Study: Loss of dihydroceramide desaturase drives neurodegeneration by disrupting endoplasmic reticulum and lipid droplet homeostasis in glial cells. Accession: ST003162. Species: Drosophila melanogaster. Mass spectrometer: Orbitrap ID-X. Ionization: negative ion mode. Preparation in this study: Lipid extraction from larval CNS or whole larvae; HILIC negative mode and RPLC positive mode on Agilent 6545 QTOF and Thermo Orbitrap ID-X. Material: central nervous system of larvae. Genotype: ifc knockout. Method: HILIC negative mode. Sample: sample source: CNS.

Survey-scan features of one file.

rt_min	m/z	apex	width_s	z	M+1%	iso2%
9.64	88.040	3.3e4	29	-	-	-
9.68	174.956	6.9e5	10	-	-	-
9.74	126.905	4.2e4	15	-	-	-
9.84	91.022	1.5e5	21	-	-	-
9.90	156.946	4.9e5	10	1	1	-
9.90	91.022	1.5e5	13	-	-	-
9.90	94.981	1.2e5	29	-	-	-
9.90	126.905	4.5e4	35	-	-	-
9.93	93.009	1.2e5	27	-	-	-
9.93	128.035	3.0e4	23	-	-	-
9.96	126.905	4.5e4	10	-	-	-
9.96	93.001	3.0e4	42	1	2	-
10.06	91.022	1.5e5	12	-	-	-
10.06	327.840	3.1e4	23	-	-	-
10.06	93.001	3.1e4	17	1	2	-
10.06	196.939	2.8e4	25	-	-	-
10.09	174.957	6.0e5	29	-	-	-
10.19	88.040	3.4e4	37	1	2	-
10.19	112.985	2.8e4	62	-	-	-
10.22	196.939	2.8e4	19	-	-	-
10.35	91.022	1.6e5	29	-	-	-
10.38	238.892	9.5e4	13	-	-	-
10.41	126.905	4.2e4	27	-	-	-
10.41	128.035	2.8e4	35	-	-	-
10.51	88.040	3.3e4	10	-	-	-
10.57	93.009	1.1e5	14	-	-	-
10.61	174.957	5.4e5	13	1	1	-
10.61	156.946	4.0e5	15	-	-	-
10.64	97.041	2.8e4	56	-	-	-
10.70	93.009	1.2e5	40	-	-	-
10.76	173.104	1.2e5	6	-	-	-
10.76	131.082	5.4e4	10	-	-	-
10.76	126.905	4.0e4	8	-	-	-
10.83	94.981	1.2e5	29	-	-	-
10.83	128.035	3.1e4	37	-	-	-
10.86	174.957	5.2e5	37	-	-	-
10.86	156.946	3.8e5	10	1	1	-
10.96	173.104	1.9e5	15	1	6	-
10.96	91.022	1.7e5	33	-	-	-
10.96	131.082	7.6e4	15	1	4	-
10.96	88.040	3.5e4	39	-	-	-
10.96	97.041	2.8e4	15	-	-	-
10.99	126.905	4.0e4	25	-	-	-
11.18	196.939	3.1e4	44	-	-	-
11.22	156.946	3.5e5	10	1	1	-
11.22	93.009	1.2e5	41	-	-	-
11.22	97.041	2.9e4	27	1	4	5
11.25	91.022	1.6e5	14	-	-	-
11.31	94.981	1.3e5	14	-	-	-
11.31	88.040	3.7e4	97	-	-	-
11.31	93.001	3.5e4	81	-	-	-
11.34	126.905	4.3e4	12	-	-	-
11.38	91.021	4.2e4	13	-	-	-
11.38	99.020	3.9e4	150	-	-	-
11.50	196.939	6.7e4	19	-	-	-
11.50	94.980	2.9e4	28	-	-	-
11.54	100.985	9.0e4	10	-	-	-
11.57	116.959	3.2e4	9	-	-	-
11.63	162.959	2.5e5	14	-	-	-
11.66	196.939	1.1e5	16	1	1	1
11.66	116.959	6.1e4	16	-	-	-
11.69	244.906	1.0e5	16	-	-	-
11.69	204.913	8.4e4	14	-	-	-
11.69	310.878	7.4e4	14	1	3	5
11.69	182.931	7.3e4	16	-	-	-
11.69	350.870	5.7e4	14	-	-	-
11.69	160.949	5.0e4	20	-	-	-
11.69	416.843	4.7e4	14	-	-	-
11.72	94.981	1.3e5	26	1	2	7
11.72	184.968	1.1e5	9	-	-	-
11.72	162.958	1.0e5	7	1	6	6
11.72	144.973	1.0e5	7	1	9	-
11.75	166.957	1.3e6	12	1	2	1
11.75	100.986	1.1e6	19	1	1	1
11.75	228.932	1.0e6	16	1	2	1
11.75	162.960	7.6e5	14	1	1	1
11.75	144.975	6.2e5	18	1	2	1
11.75	334.896	6.0e5	14	1	2	1
11.75	122.967	5.6e5	18	1	1	1
11.75	294.904	5.4e5	14	1	2	1
11.75	100.985	2.5e5	18	1	3	3
11.75	166.955	2.0e5	9	1	13	6
11.75	188.937	1.4e5	20	1	12	6
11.75	228.928	1.3e5	16	-	-	-
11.75	144.974	1.1e5	16	1	9	7
11.75	122.966	1.0e5	12	1	5	3
11.75	440.861	9.8e4	14	1	5	2
11.75	367.883	6.2e4	14	1	6	-
11.75	202.953	5.8e4	14	-	-	-
11.75	612.799	4.9e4	10	1	8	-
11.75	268.920	4.3e4	12	-	-	-
11.75	140.978	2.9e4	10	-	-	-
11.75	150.962	2.7e4	16	-	-	-
11.78	188.939	9.5e5	16	1	2	-
11.78	400.868	4.4e5	12	1	4	1
11.78	268.925	3.9e5	16	1	1	1
11.78	122.966	1.1e5	18	1	5	-
11.78	347.886	1.0e5	14	1	3	-
11.78	272.922	6.9e4	14	1	3	-
11.78	367.882	6.9e4	18	1	6	-
11.78	506.834	6.6e4	14	1	9	-
11.78	96.988	4.9e4	12	-	-	-
11.78	147.963	3.7e4	18	-	-	-
11.78	171.960	3.4e4	14	-	-	-
11.87	174.956	1.5e5	5	-	-	-
11.99	99.020	3.4e4	31	-	-	-
11.99	122.966	2.8e4	8	-	-	-
12.02	94.981	1.3e5	13	-	-	-
12.05	174.957	2.5e5	19	1	1	-
12.05	156.946	1.8e5	15	-	-	-
12.05	91.022	1.7e5	26	-	-	-
12.05	156.944	3.0e4	13	-	-	-
12.09	100.986	2.8e5	10	-	-	-
12.09	93.001	3.2e4	60	-	-	-
12.18	144.975	3.3e5	13	-	-	-
12.18	196.939	1.2e5	28	-	-	-
12.18	144.973	5.9e4	9	-	-	-
12.21	184.967	5.5e4	5	-	-	-
12.21	96.988	3.6e4	13	-	-	-
12.24	228.928	1.4e5	7	-	-	-
12.24	122.966	9.9e4	11	1	6	4
12.27	166.957	1.4e6	11	1	2	1
12.27	100.986	1.2e6	18	1	1	1
12.27	188.939	9.8e5	9	1	2	1
12.27	166.955	2.1e5	18	1	12	7
12.27	188.937	1.4e5	11	1	13	8
12.27	96.988	5.5e4	10	-	-	-
12.27	150.962	3.6e4	14	-	-	-
12.30	228.932	1.1e6	14	1	2	1
12.30	162.960	8.3e5	14	1	1	1
12.30	334.896	7.6e5	12	1	2	1
12.30	400.868	6.5e5	11	1	3	2
12.30	144.975	6.4e5	14	1	2	1
12.30	294.904	6.2e5	12	1	3	1
12.30	268.925	4.9e5	12	1	2	1
12.30	347.886	1.5e5	9	1	3	-
12.30	440.861	1.4e5	11	1	4	3
12.30	162.958	1.3e5	14	1	6	5
12.30	94.981	1.3e5	22	-	-	-
12.30	184.968	1.2e5	9	1	2	-
12.30	367.882	1.1e5	9	1	6	-
12.30	506.833	1.0e5	11	1	6	-
12.30	272.922	7.8e4	12	1	3	-
12.30	202.953	7.6e4	12	-	-	-
12.30	612.798	6.8e4	11	1	7	-
12.30	258.913	5.0e4	20	-	-	-
12.30	91.021	3.7e4	18	-	-	-
12.30	147.963	3.5e4	18	-	-	-
12.30	171.960	3.4e4	14	-	-	-
12.30	140.978	3.2e4	14	-	-	-
12.30	546.827	3.0e4	11	1	11	-
12.30	94.980	2.9e4	35	-	-	-
12.39	350.870	3.4e4	11	-	-	-
12.42	196.938	1.0e5	7	-	-	-
12.42	116.959	8.9e4	7	-	-	-
12.42	182.931	8.0e4	9	-	-	-
12.42	244.906	7.8e4	11	-	-	-
12.42	204.913	7.3e4	13	-	-	-
12.42	160.949	7.1e4	7	-	-	-
12.42	310.878	4.0e4	13	-	-	-
12.45	91.022	1.6e5	7	-	-	-
12.45	174.956	1.5e5	6	-	-	-
12.51	160.949	8.4e4	10	1	2	6
12.51	182.931	6.3e4	10	-	-	-
12.51	93.001	3.4e4	8	-	-	-
12.57	156.946	2.1e5	11	-	-	-
12.60	93.009	1.2e5	27	-	-	-
12.73	156.946	2.3e5	10	-	-	-
12.73	93.001	3.7e4	27	1	2	-
12.73	97.041	3.1e4	8	-	-	-
12.80	100.986	6.0e4	33	-	-	-
12.83	94.981	1.2e5	38	-	-	-
12.86	91.022	1.9e5	29	-	-	-
12.86	99.020	3.9e4	56	-	-	-
12.86	97.041	2.9e4	27	-	-	-
12.92	174.957	3.5e5	29	-	-	-
12.92	88.040	3.3e4	10	-	-	-
12.96	156.946	2.4e5	13	-	-	-
12.99	126.905	3.8e4	40	-	-	-
13.05	88.040	3.5e4	8	-	-	-
13.12	174.957	3.4e5	12	1	1	1
13.12	156.946	2.6e5	10	1	1	-
13.12	91.022	1.9e5	33	-	-	-
13.12	93.009	1.2e5	68	1	4	-
13.12	196.939	4.9e4	93	-	-	-
13.12	126.905	3.8e4	8	-	-	-
13.12	93.001	3.6e4	27	-	-	-
13.28	156.946	2.4e5	10	-	-	-
13.31	93.009	1.0e5	12	-	-	-
13.31	97.041	2.9e4	12	-	-	-
13.41	156.946	2.6e5	12	-	-	-
13.47	156.944	4.3e4	25	-	-	-
13.50	93.001	3.9e4	12	-	-	-
13.50	100.986	2.8e4	122	-	-	-
13.53	93.009	1.1e5	12	-	-	-
13.57	88.040	3.5e4	31	1	3	-
13.60	91.022	1.9e5	10	-	-	-
13.60	94.981	1.2e5	21	-	-	-
13.60	99.020	3.8e4	15	-	-	-
13.60	126.905	3.6e4	50	-	-	-
13.79	174.957	3.7e5	41	-	-	-
13.83	128.035	3.0e4	21	-	-	-
13.92	91.022	2.1e5	18	-	-	-
13.92	94.981	1.2e5	20	-	-	-
13.92	99.020	4.5e4	45	-	-	-
13.92	88.040	3.8e4	29	-	-	-
13.92	97.041	3.2e4	108	-	-	-
13.92	83.025	3.1e4	12	-	-	-
13.96	174.957	4.0e5	58	-	-	-
13.96	156.946	3.0e5	45	-	-	-
14.05	126.905	3.3e4	19	-	-	-
14.09	94.981	1.1e5	12	-	-	-
14.18	94.981	1.1e5	17	-	-	-
14.28	88.040	3.4e4	21	-	-	-
14.31	156.946	2.5e5	19	-	-	-
14.38	93.009	8.4e4	19	-	-	-
14.47	91.022	1.9e5	21	-	-	-
14.54	99.020	3.8e4	46	-	-	-
14.57	94.981	1.1e5	66	-	-	-
14.57	88.040	3.6e4	25	1	4	-
14.57	94.993	2.8e4	31	-	-	-
14.66	93.001	4.2e4	68	1	2	-
14.66	83.025	2.9e4	12	1	4	10
14.66	128.035	2.7e4	23	-	-	-
14.70	156.946	2.3e5	25	1	1	-
14.70	126.905	3.1e4	54	-	-	-
14.73	93.009	1.1e5	37	-	-	-
14.83	94.993	2.8e4	17	-	-	-
14.86	174.957	3.0e5	15	1	1	-
14.96	83.025	3.0e4	35	-	-	-
15.12	196.939	3.0e4	25	-	-	-
15.15	91.022	2.1e5	25	-	-	-
15.15	93.009	1.1e5	17	-	-	-
15.15	88.040	3.5e4	27	-	-	-
15.24	156.946	2.1e5	17	-	-	-
15.28	97.041	2.8e4	13	-	-	-
15.37	174.957	2.9e5	23	-	-	-
15.37	94.981	1.0e5	8	-	-	-
15.37	126.905	3.0e4	23	-	-	-
15.37	83.025	2.9e4	12	-	-	-
15.41	97.041	3.0e4	14	-	-	-
15.50	94.981	1.1e5	10	-	-	-
15.53	83.025	2.9e4	14	-	-	-
15.69	97.041	3.2e4	15	-	-	-
15.69	126.905	2.9e4	14	-	-	-
15.82	93.001	4.6e4	35	-	-	-
15.86	93.009	1.2e5	21	-	-	-
